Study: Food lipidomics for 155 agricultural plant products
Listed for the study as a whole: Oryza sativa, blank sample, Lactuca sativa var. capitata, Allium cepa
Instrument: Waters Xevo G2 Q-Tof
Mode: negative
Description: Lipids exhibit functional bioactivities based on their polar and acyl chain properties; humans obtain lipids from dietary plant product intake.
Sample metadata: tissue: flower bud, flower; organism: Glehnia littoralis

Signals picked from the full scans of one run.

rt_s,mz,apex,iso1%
461,111.0094,2.4e2,-
461,693.4272,2.3e2,-
461,802.6364,8.4e2,-
461,137.0303,2.5e2,-
462,1448.9606,3.4e2,-
462,756.5680,3.0e2,-
462,257.8196,2.6e2,-
462,286.7459,2.0e2,-
462,219.8444,4.8e2,-
462,870.6196,3.7e2,-
462,221.8416,3.0e2,-
462,756.4401,2.4e2,-
462,1282.9636,2.4e2,-
463,970.7657,2.5e2,-
464,762.5041,2.2e2,-
464,299.2008,6.6e2,-
464,199.8043,4.8e2,-
464,219.8485,4.3e2,-
464,734.4593,3.9e2,-
464,1447.9627,3.7e2,-
464,970.7963,2.3e2,-
464,672.4765,8.2e2,-
464,320.7186,5.2e2,-
464,255.8229,2.1e2,-
465,106.0403,3.1e2,-
465,673.4880,8.8e2,-
465,144.8826,5.4e2,-
465,960.7659,3.7e2,-
465,318.7172,3.3e2,-
465,146.9662,3.3e2,-
465,949.7679,2.6e2,-
465,739.4646,2.4e2,-
465,934.7339,3.8e2,-
465,757.4593,2.7e2,-
465,137.0357,2.5e2,-
465,734.4676,2.3e2,-
466,959.7704,4.1e2,-
466,758.4446,3.6e2,-
466,485.2878,3.1e2,-
466,130.0395,2.6e2,-
466,531.4485,4.4e2,-
466,975.7904,2.9e2,-
466,674.4886,2.3e2,-
466,735.4670,3.1e2,-
466,974.7582,3.1e2,-
467,121.0347,2.2e2,-
467,863.6864,7.4e2,-
467,943.7542,6.2e2,-
467,947.7479,5.7e2,-
467,933.7338,5.6e2,-
467,324.7167,3.8e2,-
467,221.8450,2.5e2,-
467,762.4876,3.4e2,-
468,698.4898,6.9e2,-
468,862.6850,8.3e2,-
468,758.4667,6.2e2,-
468,142.8772,4.5e2,-
468,156.8942,2.8e2,-
468,153.8673,2.4e2,-
468,756.4550,3.5e2,-
468,935.7244,2.8e2,-
469,960.7782,2.0e2,-
469,756.4351,4.3e2,-
469,159.9787,4.6e2,-
469,761.4679,2.8e2,-
470,696.4717,8.3e2,-
470,134.0353,3.0e2,-
470,121.0384,2.4e2,-
470,957.7888,7.8e2,-
470,700.5007,6.2e2,-
470,971.7724,2.7e2,-
470,693.4494,2.1e2,55
470,320.7212,5.9e2,-
471,144.8805,6.3e2,-
471,959.7535,5.0e2,-
471,698.4817,8.6e2,-
471,159.9734,5.5e2,-
471,1447.9863,2.6e2,-
471,199.8031,5.7e2,-
471,320.7147,4.7e2,-
471,816.4387,2.4e2,-
472,734.4522,3.7e2,-
472,485.2866,2.5e2,-
472,674.4786,2.3e2,-
472,751.6207,2.7e2,-
472,969.7632,6.8e2,-
472,221.8445,4.4e2,-
472,961.7495,2.8e2,-
473,136.0509,3.3e2,-
473,101.9310,8.1e2,-
473,970.7790,5.3e2,-
473,182.8366,3.3e2,-
473,750.6187,8.7e2,-
473,219.8433,5.0e2,-
473,986.7800,3.8e2,-
473,344.1869,2.4e2,-
473,802.5610,2.1e2,-
473,960.7579,3.4e2,-
473,300.2075,3.2e2,-
473,199.7989,2.3e2,-
